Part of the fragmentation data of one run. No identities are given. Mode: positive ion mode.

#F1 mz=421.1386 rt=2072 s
+++ (>40%) at m/z 375.1179; 343.9556; 215.0277; 204.9453; 188.9523; 138.9449.
++ (10-40%) at m/z 402.9990; 389.1043; 385.2121; 362.0787; 361.1674; 357.1318; 339.1902; 298.0499; 289.9055; 285.0140; 269.0736; 235.0116; 233.0084; 221.1292; 217.0477; 149.0239; 148.0361; 120.0811; 119.1048; 84.0030; 69.8934.
+ (<10%) at m/z 344.9256; 318.3182; 313.0126; 301.1310; 274.1178; 206.9974; 186.1755; 175.1574; 102.1077.

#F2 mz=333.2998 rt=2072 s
+++ (>40%) at m/z 155.0471; 116.0135.
++ (10-40%) at m/z 315.2529; 300.9926; 273.0455; 269.1717; 241.0942; 213.1352; 186.9152; 134.0620; 133.0814; 121.0684; 107.0476; 88.9604; 70.9071; 56.9542.
+ (<10%) at m/z 305.0629; 297.0804; 287.1306; 229.0502; 214.0044; 209.1018; 200.9898; 173.9031; 169.1147; 149.0684; 136.0190; 135.1079; 126.9525; 119.1389; 115.0312; 111.9792; 96.0788; 83.0796; 80.9506; 69.0243.

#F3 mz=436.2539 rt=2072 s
+++ (>40%) at m/z 201.0266; 128.9511.
++ (10-40%) at m/z 182.9551; 146.8337; 110.9910.
+ (<10%) at m/z 404.2054; 376.1722; 373.0112; 354.6722; 337.2249; 327.1426; 311.2040; 272.9008; 269.2022; 255.1934; 190.9858; 143.0716; 138.9227; 136.8181; 119.0183; 101.0133.

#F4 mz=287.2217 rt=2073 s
+++ (>40%) at m/z 222.9391; 195.0512; 135.0136; 121.1005; 111.1052; 108.8868; 96.9540; 94.9545; 92.9291; 84.9707; 81.0235; 68.9210; 56.9928.
++ (10-40%) at m/z 270.2577; 269.0795; 255.1414; 245.1857; 229.0255; 227.0238; 213.0701; 208.0982; 190.9572; 185.0429; 163.0223; 155.1830; 151.0320; 149.0693; 145.0988; 139.0054; 137.0067; 133.0127; 123.0095; 107.1054; 98.9854; 71.0730; 66.9373.

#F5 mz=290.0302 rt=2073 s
+++ (>40%) at m/z 288.0036.
++ (10-40%) at m/z 269.9807.

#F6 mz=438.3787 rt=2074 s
+++ (>40%) at m/z 138.9396; 132.9957; 88.8995.
++ (10-40%) at m/z 140.0184; 85.0819; 70.9075; 56.9660.
+ (<10%) at m/z 403.0733; 357.2398; 339.1597; 311.1241; 239.0863; 227.2339; 177.0439; 151.0471; 117.0795; 111.1468; 97.0662; 82.9883; 72.9282.

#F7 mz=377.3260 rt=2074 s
+++ (>40%) at m/z 359.1630; 345.0947; 319.2041; 317.1977; 138.9617; 88.8962; 88.0256; 84.9830; 70.9551; 56.9356.
++ (10-40%) at m/z 331.1056; 309.7355; 298.9708; 285.1757; 281.0834; 278.1903; 257.1029; 247.2672; 228.9837; 227.9095; 203.0361; 199.0208; 192.8427; 166.0536; 163.1052; 156.0688; 153.0882; 151.1014; 148.9655; 136.9459; 131.0298; 119.9896; 115.0113; 107.0353; 94.9913; 83.0064.

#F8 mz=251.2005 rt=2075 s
+++ (>40%) at m/z 233.0886; 219.1586; 191.0854; 148.9690; 140.9327; 109.1052; 104.9674; 94.9881; 80.9504; 68.9218.
++ (10-40%) at m/z 237.2193; 220.1266; 204.9775; 201.0571; 188.9659; 187.0147; 168.9848; 162.9958; 160.9814; 150.8382; 147.0351; 145.0000; 138.9447; 135.0357; 133.0348; 123.0692; 121.0627; 118.9863; 117.0833; 113.1147; 107.0312; 97.0917; 85.0731; 83.0093; 66.9356; 54.8995.

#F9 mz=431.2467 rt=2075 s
+++ (>40%) at m/z 217.0453; 216.0687.
++ (10-40%) at m/z 159.9998; 158.9688; 139.0570; 123.1353.
+ (<10%) at m/z 399.1660; 349.1246; 293.0855; 255.0292; 242.9185; 241.9156; 224.0637; 176.0437; 175.0257; 141.0338; 139.9276; 133.0123; 124.0660; 115.9464; 114.9693; 98.9998.

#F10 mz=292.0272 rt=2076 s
+++ (>40%) at m/z 290.0793.
++ (10-40%) at m/z 272.0263.

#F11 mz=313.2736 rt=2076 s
+++ (>40%) at m/z 148.8911; 90.9249.
++ (10-40%) at m/z 108.9783; 94.9464; 81.0042.
+ (<10%) at m/z 235.1463; 163.0569; 151.0547; 136.9987; 135.1280; 133.1391; 123.0946; 121.0202; 111.0902; 106.9856; 97.0197; 85.0677; 82.9893; 70.9802; 68.9389.

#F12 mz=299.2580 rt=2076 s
+++ (>40%) at m/z 268.2261; 239.0468; 161.0139; 155.0222; 147.0289; 137.0965; 134.9693; 133.0713; 123.0458; 121.0657; 111.1498; 109.0375; 107.0077; 97.0001; 94.9819; 84.9844; 82.9253; 81.0119; 71.0621; 68.8899; 56.8913.
++ (10-40%) at m/z 281.1130; 266.8874; 253.1203; 248.9843; 221.0508; 210.9400; 193.0047; 183.0577; 179.0627; 169.0205; 141.0744; 119.0428; 117.0762; 105.1428; 66.9563.

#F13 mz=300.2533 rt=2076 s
+++ (>40%) at m/z 84.8818; 70.9219; 69.0056; 56.9286.
++ (10-40%) at m/z 268.0357; 265.1823; 247.2013; 239.9545; 236.1268; 223.1906; 210.0831; 205.2033; 191.0811; 176.9318; 163.0051; 157.0624; 153.0013; 148.9726; 139.1486; 136.9721; 135.0002; 125.0827; 122.9037; 121.1602; 111.0171; 108.9915; 107.0828; 96.9930; 95.0486; 93.0293; 82.9394; 81.0278.
+ (<10%) at m/z 238.0836; 151.0893; 136.0044; 119.0297.

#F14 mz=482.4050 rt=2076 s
+++ (>40%) at m/z 133.1032; 88.9961.
++ (10-40%) at m/z 450.1162; 285.2449; 283.1068; 227.1806; 177.0765; 138.9706; 117.0197; 85.0143; 70.9234; 56.8958.
+ (<10%) at m/z 447.3431; 418.0815; 404.4853; 369.2184; 315.3674; 312.0847; 303.0942; 279.0723; 270.9633; 253.2135; 237.2446; 210.8826; 207.1140; 203.1864; 195.0758; 184.1685; 182.9358; 169.2086; 134.9150; 111.0247; 82.9000; 80.9081; 72.9612; 69.0016.

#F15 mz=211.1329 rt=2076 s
+++ (>40%) at m/z 178.9477; 169.1087; 164.9245; 150.9405.
++ (10-40%) at m/z 197.0286; 183.0765; 148.9616; 147.0712; 123.0333; 109.1192; 105.0399; 94.9370; 81.0240; 66.9471.
+ (<10%) at m/z 193.0939; 175.0565; 165.8889; 140.9927; 137.0345; 133.1250; 120.9850; 118.9628; 112.9308; 107.0058; 97.0266; 92.9753; 90.9790; 84.9916; 82.9270; 79.0080; 71.0128; 69.0422; 56.9492.

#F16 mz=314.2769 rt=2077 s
+++ (>40%) at m/z 149.8716; 148.8555; 91.9582; 90.9175.
++ (10-40%) at m/z 296.0671; 282.1196; 279.0752; 261.1263; 254.0751; 250.9524; 246.1775; 236.0400; 178.0725; 151.9127; 137.1140; 136.0356; 121.0555; 109.1068; 97.0800; 96.1188; 95.0763; 85.9644; 85.0329; 82.9761; 81.9511; 69.0239.
+ (<10%) at m/z 297.2336; 278.1609; 249.9791; 219.0161; 179.1620; 151.0788; 128.1414; 106.8930; 83.9561; 54.9866.

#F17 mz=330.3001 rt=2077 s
+++ (>40%) at m/z 245.1568; 149.0351; 122.9811; 111.1026; 109.0843; 96.9595; 95.0663; 91.0380; 84.9928; 83.0492; 80.9999; 70.9722; 68.9423; 56.9606.
++ (10-40%) at m/z 263.1986; 253.1703; 235.1940; 225.0243; 193.1151; 179.0915; 165.0290; 161.0503; 155.0676; 151.0654; 146.9903; 141.0624; 136.9875; 135.1061; 133.0393; 127.1322; 125.0499; 121.0632; 119.0495; 110.0763; 107.0235; 66.9613.

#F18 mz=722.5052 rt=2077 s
+++ (>40%) at m/z 247.1304; 132.9538; 89.0416; 71.0731.
++ (10-40%) at m/z 543.1944; 540.9771; 418.0310; 395.1891; 385.2268; 360.3663; 330.9368; 318.7198; 301.1355; 291.2580; 285.9832; 262.2325; 246.0961; 243.2571; 239.0235; 221.0480; 211.2703; 191.0742; 175.2042; 164.9741; 155.1024; 120.9749; 85.0894; 73.0237.
+ (<10%) at m/z 434.0136; 405.2169; 317.1718; 316.1033; 305.9093; 210.1393; 197.9827; 152.1245.

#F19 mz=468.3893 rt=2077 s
+++ (>40%) at m/z 271.1923; 138.9717; 133.0460; 88.9039.
++ (10-40%) at m/z 436.2325; 433.0029; 415.1078; 387.2229; 376.9889; 358.8375; 345.2709; 318.9177; 314.1896; 313.0376; 294.2728; 243.1758; 219.1077; 182.0095; 180.9966; 109.0555; 102.9780; 99.9547; 85.0664; 70.9820; 56.8998.
+ (<10%) at m/z 376.1274; 311.1278; 295.1937; 279.1865; 267.9647; 259.1277; 241.1082; 176.9664; 144.9326; 116.0553; 113.9300.

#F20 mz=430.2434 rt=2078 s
+++ (>40%) at m/z 216.0542.
++ (10-40%) at m/z 158.9853; 123.0682.
+ (<10%) at m/z 241.9760; 175.9966; 138.9948; 114.9287.

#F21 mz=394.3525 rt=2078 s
+++ (>40%) at m/z 132.9755; 88.9477.
++ (10-40%) at m/z 194.9544; 150.9405; 139.0193; 84.9955; 57.0239.
+ (<10%) at m/z 377.3558; 362.2729; 359.1332; 344.2402; 177.0675; 111.1304; 106.9879; 73.0267; 68.9155.

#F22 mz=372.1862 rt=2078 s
+++ (>40%) at m/z 103.0070.
++ (10-40%) at m/z 146.9798.
+ (<10%) at m/z 340.1870; 308.0563; 291.1296; 283.3110; 279.1124; 235.0151; 207.1425; 191.0075; 163.0688; 133.0067; 131.0968; 121.0656; 89.0013; 86.9549.

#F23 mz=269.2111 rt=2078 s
+++ (>40%) at m/z 237.0073; 222.9571; 205.0126; 168.9381; 155.0770; 149.0626; 135.0303; 133.0192; 121.0083; 109.0339; 107.0606; 97.0036; 95.0505; 84.8800; 82.9617; 80.9987; 68.9254; 66.9115.
++ (10-40%) at m/z 233.1954; 209.0207; 194.9383; 191.1000; 176.9695; 167.1053; 163.0737; 145.0785; 141.0579; 136.9252; 131.0721; 125.0858; 123.1409; 110.0383; 105.0294; 98.9925; 93.1209; 70.9564.

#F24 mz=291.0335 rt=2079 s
+++ (>40%) at m/z 289.0225; 270.9673.
+ (<10%) at m/z 259.0309; 245.0285; 161.0886.

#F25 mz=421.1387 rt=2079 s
+++ (>40%) at m/z 375.0921; 344.0475; 214.9996; 204.9203; 188.9488; 138.9445.
++ (10-40%) at m/z 402.9804; 389.1187; 386.1545; 362.0662; 357.2178; 339.0166; 285.0825; 281.2086; 274.1809; 250.9043; 243.9825; 233.0297; 217.0395; 213.0681; 191.0648; 159.0863; 149.9389; 119.9669; 118.9790; 101.9398; 94.9792; 84.0654.
+ (<10%) at m/z 368.0077; 324.9532; 239.0991; 200.9784; 179.0367; 149.0221; 130.0384; 97.0038.

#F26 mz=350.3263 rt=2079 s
+++ (>40%) at m/z 88.9839.
++ (10-40%) at m/z 318.2251; 150.9942; 132.9183; 84.9979; 71.0043.
+ (<10%) at m/z 333.1775; 332.2799; 315.0126; 306.3591; 304.2927; 301.1971; 290.1571; 287.1627; 286.0777; 274.1248; 262.7848; 259.1589; 258.0436; 234.9581; 230.1173; 213.0996; 121.0282; 106.9865; 97.0585.

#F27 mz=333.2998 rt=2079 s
+++ (>40%) at m/z 333.2976; 154.9342; 116.0674; 88.9637.
++ (10-40%) at m/z 315.0586; 300.9902; 273.2670; 253.1612; 227.0876; 133.0947; 97.9630; 85.0167; 56.9094.
+ (<10%) at m/z 316.1410; 298.2652; 287.0342; 269.0236; 259.2200; 245.0057; 241.0605; 192.9531; 183.0399; 174.0638; 163.0755; 150.9970; 148.9285; 144.9622; 143.0227; 134.0820; 127.0084; 118.9897; 109.0443; 105.1223; 98.9868; 97.0970; 69.0161.

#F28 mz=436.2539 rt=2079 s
+++ (>40%) at m/z 201.0720; 129.0129.
++ (10-40%) at m/z 183.0531; 146.9852; 110.9812; 100.9588.
+ (<10%) at m/z 404.1937; 355.0457; 223.1383; 217.1491; 142.9373; 139.0210.

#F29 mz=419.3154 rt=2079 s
+++ (>40%) at m/z 149.0126.
++ (10-40%) at m/z 85.0363; 70.9770; 56.9614.
+ (<10%) at m/z 387.1781; 375.4063; 342.2552; 340.7963; 327.2184; 272.8013; 237.9485; 237.2533; 202.0349; 201.0695; 177.0558; 166.9762; 162.9371; 146.9805; 138.9144; 136.9710; 130.9083; 130.1501; 129.0426; 128.0665; 122.9472; 119.0366; 113.8951; 110.9415; 99.0111.

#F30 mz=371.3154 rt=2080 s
+++ (>40%) at m/z 146.9047; 138.8260; 128.9484; 110.8961; 100.9492.
++ (10-40%) at m/z 339.1186; 325.1692; 311.0670; 293.0466; 279.1620; 271.0779; 262.9613; 248.1038; 221.0368; 143.0450; 133.0596; 123.0314; 120.9249; 113.0470; 109.0688; 105.0631; 72.8867; 70.9982; 56.9032.
+ (<10%) at m/z 357.2209; 289.0994; 260.9279; 253.0760; 233.0271; 215.1864; 203.1859; 135.0241; 130.1489; 99.0309; 97.0571; 83.0048.

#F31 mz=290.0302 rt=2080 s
+++ (>40%) at m/z 288.0418.
++ (10-40%) at m/z 269.9692.
+ (<10%) at m/z 249.9884.

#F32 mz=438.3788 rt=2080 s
+++ (>40%) at m/z 138.9805; 132.9127; 88.9303.
++ (10-40%) at m/z 406.3116; 239.1326; 139.9284; 84.9689; 70.8850.
+ (<10%) at m/z 421.2897; 420.0990; 394.0551; 357.2467; 346.0977; 339.1618; 325.1074; 275.1482; 271.0494; 267.3018; 236.9313; 221.0881; 216.0230; 195.1499; 177.0937; 175.0406; 137.0477; 120.9241; 117.0709; 111.1045; 102.9389; 97.0603; 83.0793.

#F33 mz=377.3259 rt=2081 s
+++ (>40%) at m/z 345.2046; 319.1329; 317.1707; 285.0698; 203.0383; 149.0356; 89.0120.
++ (10-40%) at m/z 363.0729; 359.2846; 343.1559; 342.0456; 341.1792; 331.1230; 315.1342; 313.0675; 305.0182; 301.1807; 282.9437; 257.2394; 254.0583; 234.1742; 225.0088; 213.2502; 181.9453; 177.1294; 156.0397; 152.9793; 139.9619; 138.9498; 136.9514; 133.0635; 116.0331; 88.1081; 83.0080; 74.9204; 69.9127.

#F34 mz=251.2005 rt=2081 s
+++ (>40%) at m/z 233.0169; 218.9891; 191.0707; 148.9459; 123.1314; 121.0254; 105.0499; 94.9949.
++ (10-40%) at m/z 237.0431; 201.0460; 188.9794; 187.0257; 173.2061; 163.0358; 159.1914; 153.0422; 151.0295; 146.9830; 140.9188; 138.9418; 135.9341; 135.0590; 133.1234; 119.0114; 109.1209; 107.0541; 102.9956; 93.0458; 90.9223; 85.0781; 83.0247; 80.8984; 76.9534; 68.9201; 66.9983; 56.9122.

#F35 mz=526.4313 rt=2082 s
+++ (>40%) at m/z 227.1644; 133.0528; 89.0469.
++ (10-40%) at m/z 494.4409; 492.1843; 462.1000; 453.0040; 427.3163; 421.2776; 326.0256; 321.1332; 271.2882; 265.1137; 233.1217; 207.2321; 204.9509; 183.0718; 177.0030; 138.9546; 137.0183; 116.9657; 111.9662; 85.1062; 70.9215.
+ (<10%) at m/z 473.3194; 462.8860; 455.4961; 412.8113; 397.1114; 395.1543; 390.1061; 301.2284; 235.1322; 211.1264; 131.0718; 97.1150.

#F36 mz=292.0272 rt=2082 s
+++ (>40%) at m/z 290.0162.
++ (10-40%) at m/z 271.9636.
+ (<10%) at m/z 251.9896.

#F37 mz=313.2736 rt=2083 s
+++ (>40%) at m/z 148.9508; 90.9593.
++ (10-40%) at m/z 109.0936; 94.9666; 80.9979; 68.9949.
+ (<10%) at m/z 268.2432; 235.2098; 163.0306; 161.0832; 151.0302; 147.0311; 137.0174; 133.0812; 123.1198; 121.1113; 113.0690; 111.0258; 97.0620; 85.0037; 83.0088; 71.0165; 56.9893.

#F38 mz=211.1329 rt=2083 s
+++ (>40%) at m/z 178.9798; 169.0244; 164.9331; 150.9952; 95.0655.
++ (10-40%) at m/z 193.0279; 183.0847; 148.9064; 146.8797; 141.0633; 137.0276; 133.0538; 122.9814; 113.0779; 109.0176; 107.1266; 104.9893; 91.0275; 84.9237; 82.9168; 80.9662; 68.9828; 56.9545.
+ (<10%) at m/z 197.0052; 139.0707; 136.0422; 135.0284; 126.9548; 124.9718; 120.9858; 119.0045; 99.0914; 97.1287; 92.9795; 70.9274; 67.0172.

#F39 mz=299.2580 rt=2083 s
+++ (>40%) at m/z 281.0991; 268.2802; 267.0241; 132.9602; 109.0006; 97.0419; 95.0649; 82.9206; 80.9882; 70.9523; 68.9229; 56.9606.
++ (10-40%) at m/z 253.1552; 239.0776; 207.0069; 197.0043; 195.0733; 169.0753; 163.0691; 161.1770; 153.0694; 148.9550; 146.9914; 143.0837; 137.1022; 135.0305; 130.8938; 129.0301; 122.9955; 121.0204; 111.0797; 107.0623; 105.0153; 92.9824; 85.0295; 66.9035.

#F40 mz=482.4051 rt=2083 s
+++ (>40%) at m/z 132.9574; 89.0200.
++ (10-40%) at m/z 285.1340; 227.1503; 211.1832; 177.0484; 139.0389; 84.9927; 71.0015.
+ (<10%) at m/z 465.3767; 464.2508; 450.0619; 418.4284; 411.0652; 407.2131; 371.0364; 363.0981; 346.2089; 345.1872; 327.2116; 315.0180; 283.0753; 263.3274; 239.1652; 224.9134; 213.1369; 207.0058; 169.0959; 166.9225; 140.1278; 123.0641; 116.9744; 111.0014; 106.9064; 104.0059; 96.8567.

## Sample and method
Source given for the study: grassland soil
Instrument: Orbitrap Fusion
Preparation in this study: Soil extracted with water; analysed by LC-MS on an Orbitrap Fusion.
Study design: Water extract of grassland soil from a prairie biological station was analysed by LC-MS as a tutorial dataset.
Run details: material: soil; setting: prairie grassland; extract: water; method: Orbitrap Fusion
Project: Konza Prairie soil LCMS analysis
MassIVE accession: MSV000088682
